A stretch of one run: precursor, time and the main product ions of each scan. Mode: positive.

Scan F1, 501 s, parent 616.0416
612.892, 999; 613.396, 931; 616.042, 733; 613.894, 567; 612.390, 455; 583.371, 168; 583.867, 143; 561.346, 123; 614.005, 111; 614.390, 100; 203.105, 81; 117.087, 80; 557.012, 79; 89.061, 73; 556.679, 72; 561.692, 72; 301.124, 71; 389.232, 70; 584.381, 65; 313.180, 64; 557.359, 62; 255.147, 59

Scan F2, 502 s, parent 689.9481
630.383, 999; 663.417, 925; 103.034, 779; 665.383, 775; 375.188, 665; 630.063, 639; 634.732, 636; 686.435, 584; 313.189, 566; 389.247, 485; 484.773, 478; 664.418, 478; 642.421, 455; 371.227, 452; 630.725, 452; 317.169, 441; 685.942, 415; 233.170, 393; 635.053, 389; 663.926, 389; 447.286, 386; 627.345, 356

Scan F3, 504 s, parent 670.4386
670.438, 999; 641.432, 78; 641.937, 54; 389.220, 27; 668.409, 23; 87.044, 23; 117.095, 22; 667.428, 22; 448.252, 22; 375.210, 22; 642.438, 22; 144.073, 21; 610.061, 20; 615.402, 18; 115.077, 18; 527.334, 17; 89.058, 17; 447.252, 17; 614.133, 16; 632.424, 16; 563.379, 16; 497.327, 16

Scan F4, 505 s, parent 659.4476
447.255, 999; 117.055, 949; 331.208, 635; 505.299, 602; 115.075, 549; 563.338, 526; 175.132, 373; 313.203, 359; 655.908, 352; 390.221, 338; 175.098, 314; 389.219, 307; 621.384, 278; 643.452, 274; 600.731, 259; 233.176, 257; 157.124, 255; 623.414, 245; 448.265, 243; 656.929, 240; 197.114, 233; 331.177, 228

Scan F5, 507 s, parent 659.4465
563.343, 999; 447.254, 767; 621.386, 767; 505.302, 750; 371.240, 719; 619.896, 658; 389.218, 638; 133.086, 593; 115.076, 590; 117.093, 552; 273.173, 433; 657.394, 419; 619.369, 396; 331.210, 392; 420.276, 361; 117.053, 358; 157.120, 358; 233.173, 358; 244.165, 355; 255.163, 355; 633.416, 355; 565.349, 351

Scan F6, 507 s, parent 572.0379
572.035, 999; 389.253, 152; 569.348, 103; 313.305, 100; 569.531, 97; 331.219, 89; 505.334, 87; 322.872, 86; 133.083, 83; 570.019, 83; 140.062, 82; 195.126, 81; 570.447, 78; 354.804, 76; 184.076, 75; 317.067, 75; 221.139, 74; 389.212, 74; 93.072, 73; 273.705, 73; 376.208, 73; 313.190, 72

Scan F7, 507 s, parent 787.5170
787.516, 999; 99.082, 34; 103.038, 33; 389.242, 24; 117.091, 20; 175.134, 20; 97.065, 20; 750.516, 17; 759.022, 17; 108.084, 16; 157.127, 15; 333.159, 15; 759.523, 14; 758.509, 13; 313.198, 12; 682.416, 12; 186.126, 12; 391.206, 12; 147.065, 12; 233.179, 11; 489.266, 11; 563.381, 11

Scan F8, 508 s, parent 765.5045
765.502, 999; 117.091, 28; 108.086, 24; 175.133, 24; 737.487, 23; 99.083, 17; 186.125, 15; 737.001, 15; 253.131, 15; 737.999, 13; 157.123, 13; 177.120, 13; 389.246, 13; 313.200, 13; 103.039, 12; 736.500, 11; 487.334, 11; 331.220, 11; 521.301, 11; 651.421, 10; 626.717, 10; 405.210, 10

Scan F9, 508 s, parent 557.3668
557.364, 999; 301.214, 297; 360.218, 243; 421.201, 173; 393.207, 162; 533.010, 148; 222.903, 135; 505.334, 123; 555.423, 119; 287.165, 106; 103.040, 100; 479.257, 100; 267.035, 99; 389.252, 97; 233.082, 94; 523.313, 93; 390.263, 91; 396.241, 90; 451.244, 89; 353.261, 87; 425.236, 87; 447.300, 87

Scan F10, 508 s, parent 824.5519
824.550, 999; 787.515, 56; 373.226, 34; 186.123, 32; 408.232, 31; 313.201, 28; 158.083, 27; 175.135, 25; 817.756, 25; 474.747, 24; 822.068, 24; 88.055, 23; 584.888, 23; 101.058, 22; 50.951, 21; 157.105, 21; 197.148, 21; 144.079, 21; 800.026, 20; 133.087, 20; 159.137, 20; 407.232, 20

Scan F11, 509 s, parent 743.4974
743.496, 999; 714.485, 26; 117.093, 24; 175.135, 23; 99.081, 22; 108.087, 17; 715.489, 15; 684.451, 15; 535.316, 13; 361.186, 13; 683.787, 12; 186.128, 11; 505.345, 11; 683.442, 11; 103.042, 11; 255.160, 10; 343.174, 10; 715.982, 10; 115.077, 9; 419.232, 9; 445.284, 9; 331.204, 9

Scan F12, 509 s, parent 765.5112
765.510, 999; 175.136, 25; 736.503, 21; 347.176, 18; 331.207, 17; 389.255, 16; 737.018, 15; 117.090, 14; 505.338, 14; 405.220, 13; 103.040, 13; 291.217, 12; 579.338, 12; 737.515, 12; 157.105, 12; 695.429, 11; 348.182, 11; 215.160, 11; 99.083, 10; 622.428, 10; 313.204, 10; 157.124, 10

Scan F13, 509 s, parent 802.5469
802.547, 999; 766.007, 45; 389.257, 34; 117.090, 32; 215.151, 21; 766.520, 17; 732.476, 17; 186.126, 17; 735.532, 16; 115.075, 16; 801.023, 16; 610.355, 15; 83.088, 15; 447.299, 15; 711.470, 15; 800.508, 15; 505.340, 15; 757.495, 15; 563.383, 14; 221.007, 14; 479.294, 14; 273.178, 13

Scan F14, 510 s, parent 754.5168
751.486, 999; 752.476, 698; 117.091, 578; 405.220, 575; 347.174, 543; 721.474, 543; 233.180, 522; 721.998, 477; 175.136, 474; 637.386, 469; 522.301, 410; 191.093, 402; 103.039, 381; 329.162, 381; 751.979, 360; 693.785, 344; 331.216, 330; 163.101, 322; 696.431, 322; 698.475, 320; 131.072, 309; 157.122, 309

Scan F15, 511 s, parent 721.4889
721.489, 999; 692.484, 36; 389.258, 20; 99.080, 18; 117.093, 18; 664.795, 17; 665.405, 16; 692.990, 16; 175.136, 16; 87.046, 15; 505.332, 14; 108.088, 14; 718.792, 14; 118.097, 13; 437.237, 13; 447.305, 12; 718.146, 12; 188.108, 12; 491.291, 12; 133.088, 11; 233.178, 11; 115.076, 10

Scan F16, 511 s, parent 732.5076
103.041, 999; 729.482, 773; 477.278, 658; 117.093, 598; 419.234, 575; 728.819, 528; 651.406, 440; 728.982, 434; 535.321, 409; 313.204, 380; 729.973, 359; 709.448, 343; 157.126, 340; 730.010, 334; 478.275, 314; 205.108, 293; 730.503, 274; 673.466, 272; 361.193, 260; 389.258, 247; 730.513, 247; 115.078, 239

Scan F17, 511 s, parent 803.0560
803.054, 999; 801.523, 263; 133.091, 56; 765.509, 56; 233.180, 51; 801.047, 51; 115.081, 50; 742.486, 48; 800.536, 46; 491.283, 41; 766.002, 41; 166.137, 40; 732.482, 40; 188.031, 39; 461.283, 39; 389.219, 38; 741.817, 37; 758.522, 37; 302.222, 37; 620.755, 36; 793.693, 36; 543.030, 34

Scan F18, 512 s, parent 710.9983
103.041, 999; 491.293, 864; 607.379, 800; 375.209, 704; 389.259, 646; 433.249, 630; 665.427, 543; 117.093, 447; 161.084, 445; 654.108, 445; 654.436, 433; 666.430, 423; 313.206, 383; 708.810, 333; 641.445, 317; 649.777, 303; 707.490, 303; 175.138, 297; 376.215, 297; 492.302, 291; 650.436, 289; 373.243, 283

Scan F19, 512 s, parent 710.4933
375.208, 999; 433.252, 952; 103.041, 870; 665.422, 839; 607.378, 796; 654.438, 680; 491.291, 475; 117.095, 400; 707.480, 392; 707.986, 372; 549.338, 360; 708.985, 359; 331.215, 322; 197.119, 306; 649.761, 303; 649.444, 301; 389.256, 289; 161.085, 284; 447.299, 275; 175.138, 266; 654.775, 266; 492.297, 265

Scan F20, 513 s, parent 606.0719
606.071, 999; 603.387, 272; 175.136, 242; 166.091, 164; 186.130, 152; 527.327, 140; 487.342, 139; 603.457, 137; 327.241, 136; 349.183, 134; 389.255, 126; 411.229, 124; 440.249, 122; 469.274, 122; 147.066, 114; 604.387, 112; 115.073, 110; 117.090, 105; 551.367, 105; 447.300, 101; 103.041, 98; 481.325, 97

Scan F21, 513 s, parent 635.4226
635.424, 999; 576.065, 239; 175.135, 217; 313.205, 196; 133.089, 154; 389.261, 149; 633.425, 147; 186.125, 140; 633.738, 130; 576.405, 123; 430.291, 117; 103.082, 114; 226.963, 112; 540.359, 109; 157.127, 105; 506.348, 105; 447.306, 103; 603.413, 103; 561.387, 101; 300.883, 98; 301.146, 97; 632.395, 95

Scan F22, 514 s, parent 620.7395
620.739, 999; 389.254, 104; 540.012, 102; 117.091, 82; 618.714, 78; 619.046, 78; 478.002, 70; 618.407, 68; 447.295, 60; 481.275, 60; 133.090, 58; 566.378, 56; 175.135, 51; 397.232, 50; 368.201, 47; 267.039, 46; 617.504, 46; 157.124, 45; 561.717, 45; 505.348, 41; 558.026, 41; 597.349, 41

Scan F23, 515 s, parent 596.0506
596.047, 999; 117.091, 266; 563.377, 263; 389.254, 241; 505.338, 182; 447.296, 179; 331.212, 157; 429.288, 152; 371.246, 145; 577.058, 145; 576.710, 132; 87.044, 127; 375.228, 125; 534.337, 125; 433.271, 124; 491.305, 124; 593.406, 124; 593.068, 115; 388.244, 112; 374.241, 110; 495.294, 101; 549.355, 101

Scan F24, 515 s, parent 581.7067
581.708, 999; 447.290, 278; 389.254, 213; 579.358, 212; 313.201, 142; 331.205, 140; 567.334, 129; 175.136, 122; 403.236, 122; 117.093, 121; 363.167, 116; 419.269, 116; 87.044, 104; 400.849, 103; 421.242, 103; 393.215, 97; 463.302, 94; 561.366, 94; 177.116, 91; 308.910, 88; 432.235, 87; 411.748, 80

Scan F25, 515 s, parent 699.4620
699.462, 999; 640.094, 45; 639.428, 43; 670.460, 41; 639.755, 32; 670.966, 28; 117.091, 28; 313.196, 23; 563.369, 20; 89.060, 19; 644.434, 18; 644.092, 18; 389.255, 17; 447.291, 17; 671.461, 16; 343.222, 15; 505.296, 15; 585.394, 14; 430.279, 14; 545.371, 14; 255.158, 13; 584.365, 13

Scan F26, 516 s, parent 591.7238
591.722, 999; 331.210, 83; 589.030, 77; 389.253, 66; 447.292, 63; 505.327, 57; 437.241, 57; 476.286, 56; 393.212, 54; 313.201, 54; 469.287, 53; 567.034, 52; 480.326, 51; 157.121, 51; 589.371, 50; 534.825, 48; 553.326, 48; 589.718, 47; 585.360, 46; 440.269, 42; 477.313, 42; 535.348, 42

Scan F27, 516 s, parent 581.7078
581.704, 999; 447.300, 231; 115.078, 179; 313.199, 171; 351.224, 171; 579.355, 167; 567.334, 158; 505.343, 157; 421.210, 151; 117.090, 133; 144.075, 130; 166.092, 124; 451.262, 124; 537.287, 124; 541.852, 114; 562.041, 114; 389.249, 110; 387.230, 102; 324.180, 101; 469.291, 100; 301.138, 93; 527.321, 93

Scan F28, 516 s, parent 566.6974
566.693, 999; 319.143, 125; 435.234, 111; 389.255, 108; 226.952, 99; 418.255, 94; 233.174, 92; 331.208, 86; 374.219, 86; 548.339, 86; 447.293, 84; 380.243, 83; 363.158, 77; 158.964, 76; 350.185, 74; 561.295, 74; 115.075, 74; 175.128, 72; 389.216, 69; 117.095, 66; 104.046, 65; 347.208, 62

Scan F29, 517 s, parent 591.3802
591.378, 999; 588.676, 75; 313.196, 74; 389.250, 71; 390.251, 66; 175.130, 59; 371.237, 58; 527.330, 58; 393.217, 52; 505.323, 52; 436.269, 48; 585.347, 47; 382.716, 46; 495.267, 44; 561.352, 44; 563.365, 40; 440.776, 40; 476.278, 38; 566.366, 38; 577.860, 37; 254.053, 36; 566.522, 36

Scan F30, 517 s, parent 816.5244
816.526, 999; 389.248, 26; 175.132, 25; 333.179, 19; 505.333, 19; 681.387, 18; 813.525, 16; 157.099, 16; 333.147, 16; 187.108, 15; 157.126, 15; 507.275, 15; 195.146, 14; 507.306, 13; 360.696, 13; 716.426, 13; 116.917, 12; 99.078, 12; 814.358, 12; 623.348, 12; 115.076, 12; 447.291, 12

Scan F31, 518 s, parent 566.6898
566.687, 999; 117.090, 376; 389.248, 374; 505.324, 284; 447.289, 233; 377.172, 165; 158.964, 155; 547.679, 153; 548.321, 149; 255.160, 132; 506.328, 130; 371.231, 120; 433.276, 117; 534.831, 114; 467.302, 112; 548.008, 112; 519.296, 111; 331.202, 110; 313.192, 109; 403.232, 105; 548.359, 99; 233.175, 98

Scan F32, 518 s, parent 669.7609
669.762, 999; 610.396, 156; 610.058, 106; 610.723, 57; 389.243, 56; 133.085, 54; 615.074, 52; 405.241, 52; 117.090, 51; 433.265, 46; 536.345, 46; 668.052, 45; 663.380, 44; 666.738, 43; 175.131, 41; 607.380, 41; 476.284, 37; 507.295, 37; 102.069, 36; 103.037, 36; 614.891, 36; 593.401, 35

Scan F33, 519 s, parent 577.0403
577.040, 999; 567.324, 115; 313.197, 91; 389.248, 83; 574.016, 79; 331.207, 72; 447.297, 71; 552.012, 65; 574.342, 64; 177.115, 62; 131.085, 56; 255.152, 53; 393.202, 53; 563.360, 52; 360.204, 52; 505.333, 51; 306.895, 50; 498.096, 49; 88.047, 48; 523.311, 48; 575.376, 46; 509.295, 44

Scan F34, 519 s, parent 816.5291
816.526, 999; 115.074, 39; 175.133, 33; 447.286, 28; 117.088, 26; 449.227, 26; 814.525, 25; 235.118, 25; 739.437, 24; 255.163, 22; 681.409, 22; 714.483, 22; 331.198, 22; 479.286, 22; 797.523, 22; 814.006, 22; 103.037, 21; 747.813, 21; 679.466, 20; 712.311, 20; 783.487, 20; 108.086, 20

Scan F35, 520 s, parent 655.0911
655.086, 999; 595.388, 214; 653.386, 117; 596.054, 100; 595.727, 100; 389.245, 55; 652.402, 55; 600.062, 52; 144.075, 52; 491.311, 48; 652.738, 48; 513.287, 48; 479.314, 47; 600.401, 46; 652.067, 44; 505.331, 44; 349.179, 42; 407.234, 41; 476.294, 40; 611.362, 40; 653.418, 40; 567.333, 39

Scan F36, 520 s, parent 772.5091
772.508, 999; 157.104, 25; 117.092, 24; 743.512, 22; 744.004, 20; 389.251, 20; 748.159, 16; 505.337, 15; 313.206, 15; 108.087, 15; 175.135, 14; 477.272, 14; 535.310, 13; 713.463, 12; 419.224, 11; 176.145, 11; 709.437, 11; 172.088, 11; 331.206, 10; 717.814, 10; 144.083, 10; 747.471, 10

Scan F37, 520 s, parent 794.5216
794.523, 999; 99.078, 28; 117.091, 24; 792.183, 24; 757.537, 21; 157.120, 20; 175.132, 20; 133.088, 19; 747.496, 17; 87.045, 16; 765.516, 16; 347.157, 15; 766.024, 15; 679.460, 14; 737.145, 13; 593.368, 13; 405.214, 12; 447.296, 12; 563.383, 12; 115.075, 12; 244.163, 12; 748.171, 11

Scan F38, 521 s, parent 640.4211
640.420, 999; 581.054, 102; 580.721, 91; 389.247, 82; 133.085, 79; 638.731, 63; 563.371, 62; 637.732, 61; 115.075, 54; 586.032, 46; 410.288, 44; 419.266, 44; 623.395, 44; 520.307, 43; 579.373, 42; 461.272, 41; 566.368, 41; 638.063, 41; 638.404, 41; 548.342, 40; 437.237, 39; 117.092, 38

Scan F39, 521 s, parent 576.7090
576.709, 999; 447.288, 288; 505.332, 252; 103.038, 176; 575.028, 172; 454.273, 163; 563.357, 160; 327.230, 157; 548.733, 144; 151.074, 133; 523.299, 126; 289.159, 125; 574.413, 125; 475.314, 123; 87.048, 120; 396.229, 119; 117.096, 116; 258.150, 114; 175.136, 113; 467.293, 111; 238.877, 108; 479.087, 108

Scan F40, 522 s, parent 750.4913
750.492, 999; 747.815, 70; 748.152, 58; 747.479, 55; 748.483, 27; 721.492, 22; 721.985, 21; 375.199, 20; 688.791, 19; 433.242, 18; 117.092, 12; 233.173, 12; 491.282, 12; 549.327, 11; 722.496, 9; 748.824, 9; 688.118, 8; 234.177, 8; 445.275, 8; 693.125, 8; 255.156, 8; 715.498, 8

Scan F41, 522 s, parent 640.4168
640.415, 999; 580.716, 94; 117.092, 79; 637.396, 56; 87.042, 54; 585.397, 53; 233.180, 50; 389.247, 49; 144.076, 43; 581.055, 40; 351.230, 39; 346.188, 37; 374.226, 37; 578.338, 36; 638.381, 36; 548.078, 35; 177.111, 35; 581.373, 35; 638.064, 35; 505.329, 34; 578.858, 34; 175.133, 34

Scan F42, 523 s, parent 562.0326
562.032, 999; 240.913, 170; 305.156, 139; 177.114, 130; 332.211, 124; 360.849, 124; 309.180, 109; 226.179, 107; 461.262, 107; 338.712, 106; 149.057, 104; 168.109, 102; 290.155, 102; 559.388, 102; 380.246, 99; 366.214, 98; 524.343, 98; 513.321, 96; 307.170, 95; 481.298, 95; 178.057, 93; 322.202, 93

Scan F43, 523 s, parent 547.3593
547.353, 999; 545.361, 255; 87.041, 187; 389.247, 177; 463.276, 140; 343.219, 132; 502.678, 117; 174.124, 112; 158.080, 110; 302.197, 109; 542.411, 106; 188.092, 102; 342.220, 102; 479.277, 102; 544.853, 102; 131.075, 101; 215.150, 101; 269.145, 101; 133.089, 98; 313.206, 96; 368.713, 90

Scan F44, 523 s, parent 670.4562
670.457, 999; 447.293, 19; 389.250, 15; 668.751, 15; 610.074, 14; 117.092, 12; 505.334, 11; 175.135, 11; 615.093, 9; 621.418, 9; 99.080, 9; 610.737, 8; 445.279, 8; 331.208, 8; 447.338, 8; 614.741, 8; 610.406, 8; 144.074, 7; 667.413, 7; 233.170, 7; 454.287, 7; 186.128, 7

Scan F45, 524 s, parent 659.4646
505.337, 999; 447.293, 883; 389.250, 823; 563.377, 684; 621.418, 559; 117.090, 417; 233.175, 370; 390.256, 311; 331.209, 294; 445.278, 285; 175.133, 282; 313.199, 282; 640.081, 272; 371.243, 268; 506.335, 242; 600.065, 223; 448.297, 176; 622.421, 176; 564.379, 172; 640.427, 172; 655.763, 169; 625.411, 165

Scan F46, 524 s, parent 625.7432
625.741, 999; 623.387, 117; 117.091, 108; 447.292, 72; 623.047, 67; 622.729, 60; 389.246, 57; 624.039, 52; 570.724, 51; 375.237, 51; 451.224, 48; 175.130, 47; 597.361, 45; 481.259, 43; 622.025, 41; 563.380, 39; 188.101, 37; 411.738, 36; 382.212, 35; 361.223, 35; 571.053, 35; 115.073, 34

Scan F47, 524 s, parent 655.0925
655.092, 999; 389.248, 174; 595.396, 109; 447.294, 82; 653.407, 77; 600.067, 75; 505.339, 74; 177.110, 72; 611.390, 72; 621.434, 71; 595.739, 67; 600.728, 63; 652.404, 60; 563.375, 55; 653.044, 51; 610.733, 50; 454.258, 47; 477.278, 47; 596.744, 46; 315.245, 45; 603.392, 45; 239.150, 43

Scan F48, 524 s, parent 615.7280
615.726, 999; 346.198, 142; 117.092, 134; 505.333, 128; 89.058, 115; 389.255, 96; 447.293, 96; 133.085, 92; 461.280, 89; 371.241, 87; 115.072, 74; 271.150, 73; 103.037, 67; 525.336, 67; 437.243, 64; 338.190, 63; 578.371, 63; 596.053, 63; 596.385, 62; 255.156, 61; 333.200, 61; 407.186, 61

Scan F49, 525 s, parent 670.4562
670.456, 999; 389.252, 22; 175.131, 18; 447.292, 17; 668.755, 15; 448.293, 13; 505.332, 11; 610.070, 11; 625.404, 10; 103.040, 10; 614.753, 10; 615.076, 9; 626.080, 9; 667.400, 9; 668.401, 9; 610.742, 8; 157.112, 8; 133.084, 8; 117.092, 8; 611.083, 8; 432.244, 7; 547.340, 7

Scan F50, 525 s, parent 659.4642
447.294, 999; 389.252, 746; 505.336, 699; 331.211, 452; 563.376, 438; 621.422, 407; 117.091, 405; 371.243, 392; 448.296, 390; 133.085, 327; 175.133, 310; 313.198, 243; 255.157, 241; 233.174, 234; 564.388, 231; 429.287, 227; 600.061, 216; 503.317, 213; 640.098, 187; 611.051, 181; 600.401, 169; 545.362, 142

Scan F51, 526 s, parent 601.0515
601.049, 999; 447.289, 132; 418.250, 130; 445.274, 119; 313.196, 112; 389.245, 110; 361.221, 109; 393.204, 106; 349.185, 102; 411.240, 88; 390.255, 86; 407.220, 86; 451.263, 85; 570.354, 85; 371.243, 79; 506.337, 78; 425.255, 72; 404.233, 71; 581.705, 66; 305.159, 65; 438.304, 65; 319.133, 64

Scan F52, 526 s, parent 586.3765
586.375, 999; 117.091, 150; 175.132, 85; 377.183, 76; 87.042, 74; 567.049, 64; 461.262, 55; 561.862, 53; 435.270, 52; 233.175, 51; 133.085, 50; 491.316, 48; 331.212, 48; 425.262, 47; 459.292, 47; 505.337, 47; 548.312, 45; 567.706, 45; 177.107, 44; 389.248, 44; 319.133, 42; 447.295, 41

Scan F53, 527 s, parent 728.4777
728.478, 999; 699.474, 34; 699.981, 33; 703.785, 32; 505.325, 31; 117.091, 29; 175.131, 20; 447.254, 19; 563.363, 19; 313.201, 18; 331.207, 17; 157.123, 15; 704.122, 15; 340.176, 15; 703.453, 15; 673.445, 14; 157.103, 14; 668.446, 13; 389.251, 13; 117.058, 12; 291.216, 12; 667.427, 12

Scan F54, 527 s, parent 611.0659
611.064, 999; 117.090, 76; 429.281, 44; 608.379, 43; 447.295, 41; 437.238, 40; 586.376, 40; 133.085, 40; 409.267, 37; 389.249, 36; 608.742, 36; 505.334, 35; 609.390, 34; 313.201, 33; 499.301, 33; 177.112, 31; 506.330, 30; 567.338, 30; 563.380, 29; 440.263, 28; 591.035, 28; 608.043, 28

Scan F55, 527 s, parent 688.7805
688.778, 999; 133.085, 53; 686.423, 52; 686.757, 41; 102.069, 36; 629.419, 35; 595.367, 33; 630.417, 31; 579.377, 30; 600.370, 30; 630.093, 30; 669.397, 29; 565.348, 29; 629.747, 29; 99.080, 28; 390.233, 28; 391.238, 28; 447.767, 27; 655.389, 27; 89.059, 27; 491.296, 27; 197.113, 25

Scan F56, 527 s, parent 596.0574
596.054, 999; 389.246, 104; 593.702, 94; 593.359, 91; 433.244, 81; 594.032, 77; 505.331, 75; 535.344, 65; 133.089, 57; 371.236, 57; 177.106, 56; 331.201, 52; 465.273, 51; 551.335, 49; 115.073, 49; 155.107, 48; 534.336, 48; 484.287, 47; 477.293, 46; 102.071, 43; 447.291, 43; 476.289, 43

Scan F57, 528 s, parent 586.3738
586.374, 999; 319.135, 126; 371.241, 121; 389.249, 113; 403.735, 103; 133.088, 83; 534.335, 83; 567.702, 82; 447.287, 81; 564.337, 79; 313.198, 79; 566.692, 79; 576.725, 75; 117.091, 74; 578.384, 74; 390.250, 73; 373.730, 72; 407.226, 72; 551.306, 71; 176.134, 71; 349.182, 70; 389.729, 69

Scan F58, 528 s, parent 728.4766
728.476, 999; 699.474, 58; 699.976, 46; 389.246, 26; 700.471, 22; 651.425, 22; 117.090, 19; 419.255, 19; 133.089, 17; 704.123, 17; 186.128, 16; 175.131, 16; 685.430, 16; 447.259, 15; 389.210, 15; 692.973, 14; 157.119, 13; 726.747, 13; 679.447, 12; 373.237, 12; 700.973, 12; 215.161, 12

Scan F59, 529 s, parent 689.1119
689.112, 999; 629.746, 80; 629.413, 65; 634.090, 53; 447.288, 49; 634.425, 49; 115.074, 45; 630.086, 43; 686.084, 43; 687.077, 43; 175.133, 40; 363.196, 39; 349.179, 38; 367.218, 38; 679.442, 34; 426.262, 32; 481.264, 31; 669.099, 30; 133.086, 29; 687.421, 29; 117.090, 29; 157.123, 28

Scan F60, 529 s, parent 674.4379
674.437, 999; 671.453, 220; 670.951, 180; 671.956, 81; 133.085, 41; 563.354, 36; 670.455, 35; 614.743, 34; 672.445, 34; 671.746, 31; 641.937, 30; 117.092, 30; 615.410, 30; 610.377, 28; 619.415, 28; 419.262, 26; 177.112, 25; 437.231, 24; 147.100, 22; 672.405, 21; 461.276, 21; 534.343, 21

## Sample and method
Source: Mus musculus
Instrument: maXis
Run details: treatment: pHMO in drinking water; material: feces; treatment stage: Post-treatment; method: C18 reverse phase, positive ESI LC-MS/MS; time: day after treatment: d14
